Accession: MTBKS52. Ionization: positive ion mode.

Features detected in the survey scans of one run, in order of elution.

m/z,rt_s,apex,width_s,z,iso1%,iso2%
837.063,73,1.5e1,3,-,-,-
276.109,74,7.3e1,5,-,-,-
397.032,74,2.0e1,8,-,-,-
589.035,74,1.8e1,6,-,-,-
490.157,74,1.7e1,3,-,-,-
396.014,75,3.9e1,7,-,-,-
147.079,75,2.9e1,7,-,-,-
275.985,75,3.9e1,13,-,-,-
476.129,76,1.4e1,7,-,-,-
277.090,78,5.9e1,3,-,-,-
264.997,78,1.4e1,4,-,-,-
157.013,78,2.6e1,9,-,-,-
145.057,78,1.8e1,4,-,-,-
460.178,79,5.4e1,4,-,-,-
543.082,79,3.3e1,3,-,-,-
233.104,79,1.7e1,4,-,-,-
136.062,80,1.7e1,6,-,-,-
158.962,80,1.5e1,4,-,-,-
325.095,80,1.4e1,5,-,-,-
124.045,80,3.2e1,3,-,-,-
287.958,81,2.0e1,4,-,-,-
230.989,82,2.8e1,8,-,-,-
130.973,82,1.5e1,7,-,-,-
113.967,82,1.4e1,3,-,-,-
426.999,83,1.5e1,8,-,-,-
123.050,83,7.1e1,4,-,-,-
115.043,83,1.6e1,5,-,-,-
269.964,84,3.4e1,7,-,-,-
435.940,84,2.5e1,4,-,-,-
246.977,84,2.4e1,5,-,-,-
123.054,85,6.7e1,2,-,-,-
406.969,85,1.9e1,5,-,-,-
152.061,85,1.5e1,7,-,-,-
158.965,85,1.4e1,4,-,-,-
104.058,85,4.2e1,6,-,-,-
145.014,85,2.4e1,6,-,-,-
382.058,85,2.0e1,4,-,-,-
134.042,85,1.8e1,7,-,-,-
451.952,85,1.5e1,3,-,-,-
133.037,86,7.7e1,5,-,-,-
